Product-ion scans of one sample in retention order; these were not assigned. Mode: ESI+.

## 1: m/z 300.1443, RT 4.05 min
++++ over 50%: 282.1464
+++ 20 to 50%: 283.1788 257.1537
++ 5 to 20%: 289.9995 257.9213 256.1658 245.1394 242.1536 241.0451 240.0725 239.2218 226.8818 219.0129 214.9585 181.0847 168.0618 81.1124
+ up to 5%: 157.9344 97.1114

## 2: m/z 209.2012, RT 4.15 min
++++ over 50%: 191.1616 149.0734
++ 5 to 20%: 177.0013 167.0858 151.1517 124.9697
+ up to 5%: 192.0336 186.0748 178.1178 168.2131 163.1655 135.0736 126.1185 113.1265

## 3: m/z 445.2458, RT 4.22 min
++++ over 50%: 428.9775
+++ 20 to 50%: 387.0260
++ 5 to 20%: 436.6656 427.4042 399.3239 388.0655 384.8724 362.9226 297.2367
+ up to 5%: 437.4305 421.8595 413.3040 409.8083 408.8575 402.9606 402.1709 401.0984 392.0761 363.9335 361.0192 360.0132 342.8326 341.1164 333.0873 329.8334 328.9139 264.9769 197.2108

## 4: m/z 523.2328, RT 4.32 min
++++ over 50%: 505.1994 465.4482
+++ 20 to 50%: 493.5851 463.0383 438.1333
++ 5 to 20%: 517.5584 512.4832 505.9113 496.9085 482.8593 482.0363 479.8915 478.9195 476.4673 447.4251 439.0266 435.0561 424.2541 411.1781 410.4333 395.2787 293.1983
+ up to 5%: 494.3634 483.9514 480.8337 470.2190 451.9547 442.0600

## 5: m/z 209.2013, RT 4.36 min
++++ over 50%: 191.0051 149.0097 139.1389
+++ 20 to 50%: 182.1628 167.0719 166.0960
++ 5 to 20%: 168.0135 163.0649 153.1503 151.0810
+ up to 5%: 149.8233 135.0077 123.0567

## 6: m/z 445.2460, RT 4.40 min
++++ over 50%: 429.1038
+++ 20 to 50%: 362.9585
++ 5 to 20%: 428.2497 427.2614 409.1469 400.9591 389.1411 387.1066 386.1375 385.0552 359.7699 341.1288
+ up to 5%: 437.0008 432.8979 402.1414 391.4267 387.9751 369.2413 364.9418 364.0623 360.9803 343.0489 342.1191 309.3332 306.2196 305.1802 281.1808 235.2070

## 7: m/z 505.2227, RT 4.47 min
++++ over 50%: 447.0580
+++ 20 to 50%: 487.4652 461.1787
++ 5 to 20%: 488.3423 486.8559 478.8789 475.3241 463.0463 460.3443 449.7705 449.1542 444.9574 441.5163 431.4301 429.0237 423.2275 421.0089 420.0024 385.1585 363.1469 299.0349 266.2973 129.1209
+ up to 5%: 480.1920 393.2778 386.8062 383.1967 261.0073

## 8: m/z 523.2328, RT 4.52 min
++++ over 50%: 465.1285
++ 5 to 20%: 505.2400 504.1164 478.9629 465.9189 463.2514 440.8734 437.9858
+ up to 5%: 517.8541 508.9750 506.3682 493.0103 491.5978 485.2356 482.3625 475.3936 466.6924 460.7807 459.9291 439.0761 436.0692 418.4281 369.1603 343.0239 305.1000 280.2592 261.1967 143.0377

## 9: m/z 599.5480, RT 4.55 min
++++ over 50%: 487.3743 460.4042
++ 5 to 20%: 488.4754 486.3779 461.3491 348.2073 140.1449
+ up to 5%: 582.2798 543.2142 541.1003 539.9401 517.0679 515.0043 374.3472

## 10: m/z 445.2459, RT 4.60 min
++++ over 50%: 429.1295
++ 5 to 20%: 427.2735 413.3488 401.2818 387.9471 387.0443 385.1868 363.9867 359.1365 357.9141 342.8781 331.2270
+ up to 5%: 436.6988 419.0240 410.4664 404.8571 386.1064 377.1348 360.8603 351.0048 341.1148 332.9821 320.8601 305.0831 267.1424 261.2699 221.1729 156.1630

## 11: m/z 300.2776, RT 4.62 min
++++ over 50%: 300.2774
+++ 20 to 50%: 140.1433
++ 5 to 20%: 263.7331
+ up to 5%: 292.2669 291.7642 264.2340 244.2137 141.1465 123.1171

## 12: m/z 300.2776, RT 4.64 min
++++ over 50%: 140.0762
+++ 20 to 50%: 291.9974 264.3316
++ 5 to 20%: 283.1674 282.2361 240.7426 141.0204
+ up to 5%: 272.0190 265.1446 259.0085 257.9091 254.1912 245.0428 243.0744 223.2121 199.1947 197.1049 191.1302 185.1978

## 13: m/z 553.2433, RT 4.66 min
++++ over 50%: 495.3099 494.5497 493.0842 471.0432
+++ 20 to 50%: 545.0960 536.3995 535.2307 513.2401 468.1699 373.1409
++ 5 to 20%: 541.5208 537.5435 526.9781 525.9195 517.4856 508.9240 496.2060 477.4563 476.0172 472.8571 469.0633 462.9008 455.2366 450.9126 409.1458 390.4625 371.1771 240.2665

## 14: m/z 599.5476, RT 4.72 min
++++ over 50%: 487.4085 460.3762
++ 5 to 20%: 488.3820 486.4620 461.4505 348.3165 140.1375
+ up to 5%: 591.0506 582.3248 581.0530 555.0327 544.2427 543.2023 541.2136 539.1359 528.0563 523.4354 517.0892 515.0509 374.2839

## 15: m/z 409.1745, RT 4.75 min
++++ over 50%: 391.2735 351.2653 326.9369
+++ 20 to 50%: 392.3050 382.9136 349.2461 324.0381
++ 5 to 20%: 389.9372 381.2485 374.3918 372.0290 365.1212 356.2861 353.2589 352.1364 350.1101 346.9560 338.2153 335.1254 324.9827 311.3170 309.2910 277.1882 267.0901
+ up to 5%: 383.8976 331.2778 323.3983 262.0743

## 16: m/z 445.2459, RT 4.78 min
++++ over 50%: 429.0806
+++ 20 to 50%: 386.9124 362.8869
++ 5 to 20%: 427.0582 419.0295 389.2155 385.1373 383.1616 358.9447 326.8474 311.2920
+ up to 5%: 436.6795 429.8828 426.3680 417.8632 401.0859 388.1253 386.0274 382.2778 369.2671 363.9776 360.2849 346.9496 342.9748 341.1398 333.1318 319.3086 284.3193

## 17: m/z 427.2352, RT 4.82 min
++++ over 50%: 368.9675 269.2379
+++ 20 to 50%: 410.2172 409.3759 367.0886 345.0597 343.1245 287.1716
++ 5 to 20%: 411.1858 407.3508 399.6548 391.1518 389.1046 384.7810 383.0476 377.1906 371.2859 368.0997 357.3467 352.1661 345.9108 341.9701 324.7680 221.1893 205.2599 194.2453 159.0483 129.0632

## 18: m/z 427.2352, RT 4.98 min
++++ over 50%: 408.8844 269.1362
+++ 20 to 50%: 410.0673 391.0895 368.9638 367.0891 344.9501 343.0236 287.2533
++ 5 to 20%: 419.2756 395.2162 392.0587 386.8974 384.2618 383.3579 371.1162 369.9441 367.9948 357.1040 341.9292 321.2809 300.9824 262.2393 254.1105 216.1497 185.1176 129.1494 111.0620

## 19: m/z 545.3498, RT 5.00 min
++++ over 50%: 487.2604
+++ 20 to 50%: 536.3585 528.0056 527.2383 500.9182 486.4355 485.0528 469.5443 468.5400 463.0117 460.8574 459.9786
++ 5 to 20%: 524.8054 517.6218 509.0070 507.0564 505.0161 503.0078 502.1634 489.1459 483.9288 467.4171 437.2793 429.0912 401.9972 375.0525 345.2346 315.1419

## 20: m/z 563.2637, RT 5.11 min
++++ over 50%: 507.2346
++ 5 to 20%: 536.9766 518.9120 506.0984 505.1823 503.1457 500.3082 482.0483 481.0414
+ up to 5%: 546.4649 545.7109 532.4882 527.2004 521.1277 519.9953 516.5171 511.0306 504.1837 492.1186 478.8973 478.0280 475.3794 465.1445 462.3039 451.1984 449.2457 267.1289 239.2511

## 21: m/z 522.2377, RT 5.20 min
++++ over 50%: 505.1007 449.1657
+++ 20 to 50%: 503.8879 463.9420
++ 5 to 20%: 505.7833 499.7672 495.7840 487.2719 480.9471 479.0700 478.1258 472.9826 466.1556 462.4970 460.9404 451.4816 447.9467 441.1414 440.1338 436.9894 420.9915 419.7570 410.0429 403.2766 284.2918
+ up to 5%: 395.6885 304.3709 118.1042

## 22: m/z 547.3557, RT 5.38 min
++++ over 50%: 530.4232 529.5098
+++ 20 to 50%: 538.4312 488.4489 487.4447 486.7490 362.2804
++ 5 to 20%: 532.1769 518.9828 504.2776 502.5825 491.1663 489.2464 483.6660 466.0684 465.0706 463.1242 462.2957 448.5067 400.2589 371.1326 361.3804 343.0456 323.2156 311.2498 192.1849
+ up to 5%: 445.9219 435.3965

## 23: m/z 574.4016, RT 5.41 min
++++ over 50%: 556.3640 487.2700
+++ 20 to 50%: 516.9230 515.8455 431.2433
++ 5 to 20%: 557.3138 539.3270 534.2063 533.1177 530.1393 529.2436 518.3954 514.0081 507.2053 493.2687 492.2528 490.0867 489.0813 484.2558 476.3345 471.4373 470.5646 461.3895 435.4060 424.3384 318.1465 281.0059
+ up to 5%: 392.9563

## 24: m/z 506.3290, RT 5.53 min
++++ over 50%: 489.3028 433.2402 377.1777
+++ 20 to 50%: 432.2372 376.1753
++ 5 to 20%: 375.1737
+ up to 5%: 415.3170 403.6690 228.9722 158.9883 128.9531

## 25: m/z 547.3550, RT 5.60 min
++++ over 50%: 530.3972 529.5391
+++ 20 to 50%: 538.0427 489.2108 488.2702 487.5003
++ 5 to 20%: 539.0154 528.7922 521.1392 511.1547 502.7597 490.1830 486.7390 485.3262 474.8626 464.8960 462.2016 441.2828 408.3756 388.4599 371.2081 362.8853 323.2729 251.2712
+ up to 5%: 507.5710 495.3185 465.8699 424.8558

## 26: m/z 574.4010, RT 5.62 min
++++ over 50%: 556.5526 487.2919
+++ 20 to 50%: 557.5167 516.2944 515.4593 471.2171 431.2818
++ 5 to 20%: 566.8889 544.3551 534.5518 532.6669 531.0413 530.2374 529.2983 517.1907 514.2558 499.0446 497.8765 492.9291 489.1873 472.9066 462.3943 461.3881 444.2846 416.4481 379.2327 371.4497 339.3532

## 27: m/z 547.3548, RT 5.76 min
++++ over 50%: 538.6027 530.3563 529.4526 487.2577
+++ 20 to 50%: 489.3861 488.4106 464.9482 354.8633
++ 5 to 20%: 532.6959 511.0914 503.2690 500.9091 494.3736 490.1941 486.1496 479.0981 411.0290 395.3319 311.2281 280.3209 177.0479
+ up to 5%: 531.0441 509.2652 473.2345 455.2741 431.4391 403.3298 379.4584

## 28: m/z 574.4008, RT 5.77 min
++++ over 50%: 487.2875
+++ 20 to 50%: 557.4612 556.4768 461.3958 431.3162
++ 5 to 20%: 574.4041 565.4904 564.8137 513.8829 492.9337 472.8524 465.8033 462.3109 460.3714 434.4272 375.2003 306.8625
+ up to 5%: 555.6363 532.1470 524.5533 520.9078 518.2414 516.9600 515.0110 472.2239 395.9229 350.9715 282.8565

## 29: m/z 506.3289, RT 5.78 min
++++ over 50%: 489.3029 433.2401 377.1778
+++ 20 to 50%: 432.2372 376.1752
++ 5 to 20%: 375.1710
+ up to 5%: 473.3669 470.6794 437.1178 401.1953 329.0006 321.1101 245.0179 199.1236 158.1046 140.0222 136.0889 121.8608

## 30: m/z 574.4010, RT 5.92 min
++++ over 50%: 487.1791
+++ 20 to 50%: 556.5596 431.3160
++ 5 to 20%: 557.4297 534.0950 533.4607 516.2391 515.1131 514.0452 511.4862
+ up to 5%: 565.7783 539.4559 530.9813 517.0859 499.2300 490.2771 484.3511 462.4094 441.4374 435.3912 402.7867 389.2815 385.2635 375.1452 372.2748 307.3779 295.3689 220.2049

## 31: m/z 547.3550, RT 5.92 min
++++ over 50%: 530.3670 529.2482 488.2427 487.3157
+++ 20 to 50%: 538.0803
++ 5 to 20%: 538.8535 505.3266 502.2877 501.3271 491.1227 489.2043 461.7611 311.2665 217.2057
+ up to 5%: 526.9956 503.3307 485.9232 479.2579 460.0357 445.7550 444.7473 431.3272 329.1382 263.9711 260.9782 235.0953 164.9809

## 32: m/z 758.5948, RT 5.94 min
++++ over 50%: 700.4413 545.2393
++ 5 to 20%: 699.3239 214.1461
+ up to 5%: 698.0858 673.2299 280.9444

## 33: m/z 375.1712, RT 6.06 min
++++ over 50%: 375.1724 319.1098
+++ 20 to 50%: 263.0472
++ 5 to 20%: 320.1136
+ up to 5%: 264.0506

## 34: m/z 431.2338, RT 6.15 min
++++ over 50%: 375.1719 319.1094
++ 5 to 20%: 263.0466
+ up to 5%: 431.2343

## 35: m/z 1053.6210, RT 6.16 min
++++ over 50%: 375.1576
+++ 20 to 50%: 997.4716 905.8961 796.2314 771.3791 617.8038 545.3381 442.8800 431.0262 364.2458 236.7686 145.9219 135.8556 128.9642 115.9848 93.0477

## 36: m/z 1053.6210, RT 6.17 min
++++ over 50%: 995.5875 509.2772
+++ 20 to 50%: 567.4381
++ 5 to 20%: 997.5193 566.7294 551.2655
+ up to 5%: 1037.6564 998.5323 996.4656 993.9261 941.5931 585.3987 584.6547 583.3306 552.2047 509.9724

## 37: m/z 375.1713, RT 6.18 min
++++ over 50%: 375.1722 319.1096
+++ 20 to 50%: 263.0470

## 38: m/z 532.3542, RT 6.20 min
++++ over 50%: 431.2344 375.1716
+++ 20 to 50%: 487.2966
+ up to 5%: 532.3531 319.1090

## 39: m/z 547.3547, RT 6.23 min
++++ over 50%: 530.3149 529.4836 487.3645
+++ 20 to 50%: 538.7737 532.1086 488.2552 229.7689
++ 5 to 20%: 531.2076 515.3383 503.3812 488.8649 484.6946 471.2133 434.5164 431.2948 424.0180 417.2115 406.4360 323.2958
+ up to 5%: 509.9426

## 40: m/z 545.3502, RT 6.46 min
++++ over 50%: 527.4102 487.0828
+++ 20 to 50%: 537.3015 528.5156 525.5475 510.2055 463.1231
++ 5 to 20%: 504.9244 503.2281 501.3573 489.4969 487.9712 486.2885 485.2453 462.1979 461.0419 460.1870 451.0355 403.2392 397.2625 388.3495 387.0398 367.1221 345.1647 294.2623 261.2595
+ up to 5%: 526.2777 515.3817

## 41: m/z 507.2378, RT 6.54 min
++++ over 50%: 498.8396 490.3450
+++ 20 to 50%: 489.3643 449.1837
++ 5 to 20%: 499.4958 488.3488 472.1804 465.0925 450.1489 448.1436 447.0519 431.2160 425.1250 422.9922 422.0444 411.2113 387.2924 383.3107 343.2960
+ up to 5%: 463.3452 439.9727 435.1669 414.8538 350.4209 336.2676 227.1992 224.9344 184.0833

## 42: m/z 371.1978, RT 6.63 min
++++ over 50%: 215.0610 158.9978
+++ 20 to 50%: 371.1960
++ 5 to 20%: 353.3215 268.2432 259.1400 211.0081 164.9807 83.1071
+ up to 5%: 355.1539 354.2512 339.3143 335.2457 329.2064 327.0515 325.2761 315.1525 313.2093 312.1294 311.1208 286.9806 283.1006 241.2296 216.0851 160.0043 147.0253 129.0423 101.1350

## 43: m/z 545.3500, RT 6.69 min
++++ over 50%: 545.3550 527.3739 485.2769
+++ 20 to 50%: 528.3159 501.0438 487.3418 459.9994 184.0854
++ 5 to 20%: 526.4802 505.0194 504.0363 502.0449 488.0132 486.5226 483.2300 464.0212 463.0081 429.2089 427.3398 409.3714 371.1972 360.2237 357.4380 318.3176 221.2030 185.0970 129.0336 125.1124

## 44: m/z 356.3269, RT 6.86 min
++++ over 50%: 339.4114 329.2079 296.3401 282.2866 275.0836
+++ 20 to 50%: 328.2962 320.3733 312.1011 311.2164 300.2266 299.1812 298.1720 297.2834 271.0316 269.2801 264.2267 256.3118 229.2455 227.1319 199.9181 199.0015 180.9959 132.1735
++ 5 to 20%: 340.1950 336.8707 310.2516 287.1866 245.2035

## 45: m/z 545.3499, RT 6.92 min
++++ over 50%: 527.3176 487.0718 485.2550 473.7609 463.1812
+++ 20 to 50%: 538.9685 528.4252 500.9849 486.0916 464.0898 461.0406 460.2889
++ 5 to 20%: 521.2854 519.8641 510.4673 509.3592 504.9997 504.1676 502.7619 488.1275 462.0351 459.4396 442.8883 427.0010 390.2276 385.3128 367.3032 363.2398

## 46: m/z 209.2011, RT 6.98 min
++++ over 50%: 191.1311 149.0423 139.1315
++ 5 to 20%: 190.2176 151.0936 139.9284
+ up to 5%: 191.9091 180.9679 180.0578 172.9461 165.0878 162.0525 123.1329

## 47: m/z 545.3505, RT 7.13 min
++++ over 50%: 527.3105 487.2221 485.1236 359.1935
+++ 20 to 50%: 528.3754 501.0062 463.0191 460.9838 460.0149 427.2422
++ 5 to 20%: 510.2741 509.2466 499.8833 489.3422 486.0446 473.1256 458.4108 457.2893 449.1880 425.3382 423.3549 417.3445 405.2894 395.1286 385.1650 381.1115 345.1482 309.2416

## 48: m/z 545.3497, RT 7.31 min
++++ over 50%: 489.2146
+++ 20 to 50%: 279.0536 261.0423 128.9533
++ 5 to 20%: 520.2109 470.7234 469.5207 401.1670 354.1198 336.4145 292.8124 244.9328 205.0142 180.8381 177.0977 162.9581 114.0216

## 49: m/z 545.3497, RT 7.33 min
++++ over 50%: 489.1895
+++ 20 to 50%: 487.1370 485.1132
++ 5 to 20%: 536.2699 528.3469 527.2771 500.7379 490.2488 488.2495 486.3453 463.1607 461.1268 460.0042 261.1019 217.0441
+ up to 5%: 510.2147 501.3615 482.2108 469.2937 464.0641 439.1792 437.3519 387.4365 371.4593 316.9060 267.1672 220.0844 128.9440

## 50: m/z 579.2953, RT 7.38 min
++++ over 50%: 465.1605
+++ 20 to 50%: 523.2350
++ 5 to 20%: 521.0962 409.0965
+ up to 5%: 561.3362 547.4003 522.1829 519.3886 301.2027

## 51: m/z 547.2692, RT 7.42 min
++++ over 50%: 529.3888
+++ 20 to 50%: 530.4077 528.4510 490.2366 184.0647
++ 5 to 20%: 488.9857 487.2687 465.0510 462.1857 433.0740 318.9828 185.0400
+ up to 5%: 538.2293 511.0596 503.2590 502.3891 501.0078 491.3322 486.2622 485.0896 475.0433 471.1551 447.4994 404.3440 295.1767 261.0195 243.2806 242.2863

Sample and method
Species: Homo sapiens
Acquired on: LTQ Orbitrap Velos
Study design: Lipidomics of human cell lines to see how Zika virus infection changes host lipids, especially sphingolipids. Huh7 cells were mock or Zika infected for 24 and 48 h, HEK293T cells expressed ZIKV NS4B versus empty vector, and Huh7 cells were treated with sphingolipid synthesis inhibitors versus vehicle.
Sample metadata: method: positive ion mode lipidomics, LC-MS/MS; treatment: mock infection; time: 24 h post infection; material: cultured cells (lipid extract); strain: Huh7 cell line
Data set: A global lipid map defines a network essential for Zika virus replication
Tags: lipidomics, Zika virus
